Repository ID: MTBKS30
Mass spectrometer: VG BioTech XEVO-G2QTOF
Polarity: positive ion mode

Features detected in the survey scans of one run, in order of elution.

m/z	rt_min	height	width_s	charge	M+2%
163.941	0.06	4.4e2	1	-	-
184.985	0.08	3.7e2	2	-	-
163.943	0.08	3.4e2	1	-	-
163.940	0.09	5.3e2	8	-	-
139.963	0.10	3.2e2	1	-	-
117.936	0.10	3.2e2	1	-	-
143.958	0.11	4.3e2	1	-	-
107.951	0.16	2.8e2	1	-	-
97.969	0.17	2.8e2	2	-	-
117.935	0.18	4.0e2	3	-	-
145.929	0.19	3.5e2	1	-	-
159.967	0.20	4.1e2	7	-	-
118.943	0.22	4.0e2	3	-	-
182.986	0.23	4.8e2	5	-	-
145.931	0.23	4.0e2	2	-	-
156.964	0.25	3.5e2	1	-	-
182.981	0.25	3.7e2	0	-	-
159.965	0.27	4.1e2	2	-	-
118.943	0.29	4.9e2	1	-	-
163.937	0.29	3.5e2	1	-	-
163.940	0.30	4.9e2	3	-	-
159.969	0.30	4.7e2	2	-	-
182.984	0.31	4.9e2	1	-	-
117.934	0.33	2.9e2	1	-	-
159.964	0.33	2.8e2	2	-	-
159.967	0.35	3.1e2	2	-	-
163.938	0.36	4.6e2	1	-	-
145.928	0.36	3.2e2	1	-	-
143.959	0.37	4.3e2	2	-	-
182.986	0.39	3.9e2	5	-	-
163.939	0.39	4.2e2	3	-	-
159.965	0.41	3.0e2	1	-	-
163.943	0.42	3.9e2	2	-	-
182.986	0.43	3.6e2	3	-	-
118.941	0.44	3.2e2	2	-	-
117.935	0.45	4.0e2	1	-	-
163.939	0.45	4.6e2	1	-	-
163.941	0.46	3.5e2	1	-	-
117.938	0.46	3.4e2	1	-	-
118.943	0.47	4.2e2	1	-	-
107.950	0.47	3.2e2	1	-	-
163.940	0.49	3.6e2	1	-	-
186.956	0.50	7.4e2	12	-	-
145.929	0.56	3.4e2	2	-	-
107.953	0.56	3.4e2	3	-	-
159.966	0.56	3.5e2	1	-	-
163.939	0.57	2.9e2	3	-	-
117.936	0.59	3.6e2	2	-	-
182.986	0.60	5.7e2	1	-	-
163.940	0.60	4.5e2	4	-	-
128.951	0.61	7.4e2	8	-	-
182.984	0.62	3.1e2	1	-	-
145.930	0.62	2.8e2	4	-	-
117.934	0.62	3.2e2	1	-	-
159.971	0.62	2.8e2	1	-	-
159.967	0.62	3.2e2	2	-	-
118.943	0.64	4.4e2	12	-	-
182.985	0.65	4.0e2	2	1	-
159.964	0.67	4.2e2	1	-	-
159.968	0.68	2.9e2	2	-	-
143.959	0.68	4.4e2	1	-	-
182.984	0.68	3.6e2	1	-	-
117.935	0.68	2.9e2	1	-	-
68.981	0.71	5.5e2	1	-	-
412.913	0.72	3.6e2	1	-	-
271.944	0.72	3.9e2	1	-	-
271.951	0.72	3.7e2	1	-	-
88.993	0.72	5.4e2	1	-	-
265.020	0.72	4.1e2	1	-	-
527.901	0.73	3.7e2	1	-	-
450.906	0.73	6.2e2	1	-	-
316.955	0.73	4.6e2	1	-	-
413.875	0.73	4.6e2	1	-	-
413.925	0.73	5.1e2	2	-	-
582.901	0.73	4.9e2	1	-	-
754.871	0.73	3.4e2	1	2	-
113.007	0.73	3.3e2	1	-	-
423.952	0.73	3.3e2	1	-	-
94.546	0.73	3.2e2	1	-	-
355.940	0.73	3.1e2	1	-	-
756.855	0.73	2.9e2	1	-	-
158.012	0.73	5.1e2	2	-	-
113.010	0.73	4.5e2	1	-	-
453.903	0.73	4.2e2	1	-	-
66.021	0.73	3.4e2	1	-	-
412.917	0.73	7.3e2	1	-	-
582.893	0.73	6.5e2	2	-	-
451.902	0.73	5.6e2	1	-	-
643.900	0.73	4.8e2	1	-	-
869.862	0.73	3.7e2	1	-	-
315.956	0.73	3.4e2	3	-	-
499.909	0.73	3.2e2	2	-	-
454.906	0.73	3.1e2	1	-	-
265.017	0.74	7.0e2	1	-	-
240.954	0.74	5.8e2	2	-	-
100.023	0.74	3.6e2	1	-	-
414.867	0.74	3.0e2	1	-	-
468.915	0.74	7.0e2	1	-	-
107.001	0.74	6.2e2	3	-	-
228.969	0.74	5.9e2	3	-	-
583.896	0.74	4.9e2	1	-	-
585.894	0.74	4.4e2	3	-	-
414.922	0.74	3.2e2	1	-	-
82.013	0.74	7.2e2	1	-	-
610.897	0.74	6.3e2	1	-	-
356.934	0.74	5.8e2	3	-	-
287.960	0.74	5.5e2	1	-	-
157.015	0.74	5.5e2	4	-	-
413.875	0.74	5.1e2	1	-	-
614.893	0.74	4.9e2	1	-	-
584.904	0.74	4.5e2	1	-	-
355.935	0.74	4.0e2	1	-	-
499.902	0.74	3.5e2	1	-	-
387.924	0.74	2.8e2	3	-	-
243.999	0.74	7.1e2	3	-	-
613.885	0.74	5.1e2	1	-	-
186.958	0.74	4.7e2	3	-	-
453.900	0.74	4.2e2	1	-	-
754.864	0.74	4.0e2	1	-	-
160.993	0.74	3.9e2	2	-	-
298.939	0.75	5.8e2	2	-	-
414.873	0.75	3.3e2	1	-	-
413.868	0.75	6.4e2	2	-	-
227.988	0.75	5.8e2	1	-	-
528.910	0.75	4.0e2	1	-	-
337.971	0.75	3.9e2	1	-	-
583.885	0.75	4.8e2	1	-	-
354.930	0.75	7.2e2	2	-	-
204.974	0.75	6.1e2	1	-	-
66.019	0.75	5.6e2	2	-	-
583.906	0.75	4.5e2	1	-	-
470.912	0.75	4.5e2	2	-	-
113.010	0.75	4.4e2	1	-	-
868.835	0.75	4.1e2	2	-	-
468.922	0.75	3.6e2	1	-	-
469.917	0.75	3.6e2	2	-	-
527.894	0.75	3.4e2	1	-	-
74.031	0.75	2.9e2	1	-	-
423.959	0.75	2.8e2	1	-	-
297.942	0.75	6.1e2	3	-	-
613.900	0.75	3.9e2	1	-	-
100.025	0.75	3.0e2	2	-	-
243.001	0.76	6.9e2	4	-	-
106.004	0.76	4.7e2	4	-	-
451.915	0.76	3.6e2	2	-	-
450.914	0.76	3.5e2	1	-	-
455.900	0.76	3.3e2	1	-	-
385.875	0.76	2.9e2	1	-	-
287.960	0.76	4.9e2	2	-	-
316.955	0.76	3.6e2	2	-	-
755.862	0.76	3.1e2	2	-	-
613.886	0.76	3.0e2	1	-	-
584.892	0.76	6.3e2	3	-	-
227.987	0.76	6.3e2	1	-	-
82.014	0.76	6.2e2	2	-	-
527.906	0.76	5.6e2	2	-	-
158.015	0.76	3.6e2	1	-	-
699.873	0.76	2.8e2	1	-	-
271.948	0.76	7.1e2	3	-	-
525.902	0.76	6.7e2	3	-	-
643.875	0.76	5.9e2	1	1	-
415.865	0.76	2.8e2	2	-	-
611.893	0.76	6.5e2	3	-	-
413.926	0.76	5.5e2	1	-	-
498.915	0.76	5.3e2	1	-	-
355.932	0.76	3.6e2	1	-	-
140.962	0.76	3.0e2	1	-	-
497.908	0.77	5.9e2	3	-	-
272.944	0.77	4.5e2	1	-	-
158.010	0.77	4.5e2	1	-	-
499.913	0.77	3.5e2	1	-	-
583.897	0.77	5.8e2	1	-	-
611.884	0.77	4.1e2	1	-	-
610.900	0.77	3.8e2	1	1	-
453.902	0.77	3.2e2	1	-	-
582.884	0.77	2.9e2	1	2	-
185.959	0.77	4.7e2	1	-	-
454.909	0.77	2.9e2	1	-	-
584.907	0.77	4.0e2	1	-	-
413.878	0.77	3.9e2	1	-	-
309.975	0.78	3.1e2	2	-	-
386.921	0.78	4.7e2	1	-	-
356.930	0.78	3.2e2	1	-	-
265.015	0.78	3.0e2	1	-	-
470.915	0.78	2.9e2	1	-	-
354.938	0.78	3.2e2	0	-	-
266.015	0.78	3.0e2	1	-	-
146.166	0.78	6.2e2	1	-	-
434.848	0.79	6.9e2	1	-	-
520.791	0.79	4.0e2	1	-	-
436.842	0.79	3.3e2	1	-	-
602.773	0.79	6.0e2	1	-	-
237.904	0.79	5.2e2	1	-	-
604.768	0.79	6.7e2	1	-	-
405.829	0.79	4.0e2	1	-	-
322.890	0.79	3.3e2	1	-	-
686.739	0.79	3.2e2	1	-	-
472.819	0.80	5.2e2	1	-	-
574.745	0.80	7.4e2	1	-	-
489.785	0.80	3.9e2	1	-	-
